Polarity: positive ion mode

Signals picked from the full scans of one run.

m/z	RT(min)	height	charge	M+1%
145.017	0.74	7.0e1	-	-
663.787	0.74	7.0e1	-	-
746.769	0.74	6.9e1	-	-
170.068	0.74	6.8e1	-	-
624.809	0.74	6.7e1	-	-
800.755	0.74	6.4e1	-	-
755.756	0.74	6.4e1	-	-
747.759	0.74	6.4e1	-	-
812.738	0.74	6.2e1	-	-
795.746	0.74	6.0e1	-	-
482.835	0.74	5.8e1	-	-
841.725	0.74	5.6e1	-	-
129.981	0.74	4.9e1	-	-
697.281	0.74	4.8e1	-	-
863.726	0.74	4.7e1	-	-
215.923	0.75	1.3e2	-	-
575.819	0.75	1.2e2	-	-
130.967	0.75	1.2e2	-	-
848.727	0.75	1.1e2	-	-
399.903	0.75	1.1e2	-	-
461.844	0.75	1.1e2	-	-
201.974	0.75	1.1e2	-	-
243.013	0.75	1.0e2	-	-
202.932	0.75	9.9e1	-	-
792.745	0.75	8.5e1	-	-
382.924	0.75	7.1e1	-	-
964.687	0.75	6.1e1	-	-
524.824	0.75	6.1e1	-	-
870.714	0.75	6.0e1	-	-
920.705	0.75	5.5e1	-	-
639.792	0.75	4.8e1	-	-
202.970	0.76	1.0e2	-	-
126.993	0.76	8.8e1	-	-
318.876	0.77	7.4e1	-	-
212.843	0.79	1.1e2	-	-
1040.559	0.79	8.5e1	-	-
980.592	0.79	7.8e1	-	-
1286.464	0.80	7.8e1	-	-
1019.571	0.80	7.6e1	-	-
1199.495	0.80	7.2e1	-	-
1299.448	0.81	8.5e1	-	-
1142.525	0.81	7.7e1	-	-
1095.511	0.82	1.1e2	-	-
1043.556	0.82	1.0e2	-	-
527.744	0.83	1.3e2	-	-
669.694	0.83	1.2e2	-	-
568.741	0.83	1.2e2	-	-
592.725	0.83	1.2e2	-	-
1057.539	0.83	1.0e2	-	-
426.795	0.83	1.0e2	-	-
101.950	0.84	8.4e1	-	-
126.998	0.84	6.8e1	-	-
105.110	0.85	1.3e2	-	-
120.065	0.85	1.0e2	-	-
382.961	0.85	7.5e1	-	-
249.036	0.85	7.5e1	-	-
270.199	0.85	7.3e1	-	-
104.356	0.85	5.1e1	-	-
104.408	0.85	4.3e1	-	-
102.055	0.85	7.3e1	-	-
382.967	0.85	6.9e1	-	-
324.914	0.85	5.4e1	-	-
515.698	0.85	5.4e1	-	-
613.781	0.85	4.2e1	-	-
286.958	0.86	4.2e1	-	-
313.790	0.86	3.7e1	-	-
457.116	0.88	7.3e1	-	-
212.845	0.88	7.2e1	-	-
203.054	0.88	3.9e1	-	-
323.073	0.90	1.2e2	-	-
293.061	0.90	8.6e1	-	-
645.967	0.90	8.4e1	-	-
281.051	0.90	4.6e1	-	-
247.043	0.91	1.2e2	-	-
265.016	0.91	1.0e2	-	-
264.018	0.91	8.2e1	-	-
606.113	0.91	5.5e1	-	-
427.074	0.91	5.0e1	-	-
134.046	0.91	3.4e1	-	-
527.156	0.92	1.3e2	-	-
497.991	0.92	8.5e1	-	-
115.039	0.92	3.3e1	-	-
856.086	0.92	3.1e1	-	-
652.223	0.93	1.1e2	-	-
515.093	0.94	7.9e1	-	-
783.095	0.94	7.4e1	-	-
233.055	0.94	3.7e1	-	-
310.084	0.95	6.9e1	-	-
279.030	0.95	6.8e1	-	-
622.251	0.95	6.2e1	-	-
179.049	0.95	5.6e1	-	-
307.077	0.95	5.2e1	-	-
499.109	0.95	5.1e1	-	-
677.141	0.95	4.2e1	-	-
632.008	0.95	4.1e1	-	-
149.022	0.95	3.3e1	-	-
460.204	0.96	1.0e2	-	-
261.057	0.96	5.7e1	-	-
147.933	0.96	4.1e1	-	-
157.013	0.96	3.9e1	-	-
1018.134	0.96	5.7e1	-	-
189.039	0.96	5.5e1	-	-
594.054	0.96	3.6e1	-	-
527.151	0.97	1.2e2	-	-
951.016	0.97	1.1e2	1	37
834.094	0.97	1.0e2	-	-
460.198	0.97	9.5e1	-	-
555.124	0.97	7.7e1	1	37
937.005	0.97	6.8e1	-	-
141.017	0.97	6.1e1	-	-
966.978	0.97	6.1e1	1	63
438.056	0.97	5.2e1	-	-
132.047	0.97	4.7e1	-	-
936.034	0.97	4.6e1	-	-
494.993	0.97	4.6e1	-	-
940.986	0.97	4.1e1	-	-
919.045	0.97	4.1e1	-	-
162.075	0.97	4.1e1	-	-
462.179	0.97	3.6e1	-	-
700.049	0.98	1.2e2	-	-
460.025	0.98	1.1e2	-	-
332.131	0.98	1.1e2	-	-
146.062	0.98	1.1e2	-	-
177.040	0.98	1.1e2	-	-
585.104	0.98	1.1e2	-	-
980.166	0.98	1.0e2	-	-
491.974	0.98	9.9e1	-	-
951.003	0.98	9.4e1	1	42
124.039	0.98	9.0e1	-	-
998.136	0.98	8.7e1	-	-
956.968	0.98	7.6e1	-	-
479.019	0.98	7.1e1	-	-
972.982	0.98	6.7e1	-	-
931.032	0.98	6.7e1	-	-
344.081	0.98	6.5e1	-	-
270.093	0.98	6.2e1	-	-
182.029	0.98	5.9e1	-	-
464.024	0.98	5.6e1	-	-
656.052	0.98	5.6e1	-	-
380.077	0.98	5.5e1	-	-
684.072	0.98	4.5e1	-	-
982.164	0.98	4.2e1	-	-
127.039	0.98	4.1e1	-	-
788.117	0.98	3.9e1	-	-
665.151	0.98	3.3e1	-	-
256.079	0.99	1.0e2	-	-
337.088	0.99	1.0e2	-	-
377.046	0.99	6.2e1	-	-
184.019	0.99	4.4e1	-	-
958.965	0.99	3.9e1	-	-
535.051	0.99	3.6e1	-	-
145.049	0.99	3.6e1	-	-
627.998	0.99	3.2e1	-	-
702.047	1.00	5.2e1	-	-
535.061	1.00	5.1e1	-	-
149.932	1.00	3.8e1	-	-
129.017	1.00	3.2e1	-	-
178.037	1.00	3.1e1	-	-
531.073	1.00	3.0e1	-	-
610.021	1.01	3.4e1	-	-
499.003	1.01	3.3e1	-	-
287.038	1.01	3.1e1	-	-
230.989	1.01	1.2e2	-	-
445.043	1.02	3.6e1	-	-
533.063	1.03	9.8e1	1	19
201.973	1.03	8.8e1	-	-
326.967	1.04	4.3e1	-	-
203.971	1.05	5.0e1	-	-
229.971	1.06	6.5e1	-	-
243.974	1.07	4.9e1	-	-
306.990	1.07	4.4e1	-	-
203.968	1.07	5.3e1	-	-
160.948	1.08	5.0e1	-	-
384.846	1.08	3.0e1	-	-
269.961	1.09	3.9e1	-	-
117.962	1.10	4.6e1	-	-
368.969	1.10	3.0e1	-	-
271.969	1.11	8.9e1	-	-
235.968	1.12	3.1e1	-	-
383.838	1.12	3.8e1	-	-
298.085	1.12	3.6e1	-	-
131.034	1.12	3.2e1	-	-
382.838	1.13	3.8e1	-	-
117.958	1.13	3.6e1	-	-
147.933	1.13	3.5e1	-	-
336.965	1.14	4.6e1	-	-
310.973	1.14	4.1e1	-	-
223.066	1.14	3.5e1	-	-
380.847	1.14	3.1e1	-	-
172.975	1.15	7.7e1	-	-
230.985	1.15	6.7e1	-	-
187.980	1.15	5.7e1	-	-
446.851	1.15	3.4e1	-	-
161.971	1.15	3.2e1	-	-
396.989	1.17	1.2e2	-	-
277.970	1.17	1.0e2	-	-
321.958	1.17	5.7e1	-	-
398.983	1.17	5.4e1	-	-
185.968	1.17	5.2e1	-	-
364.968	1.17	5.2e1	-	-
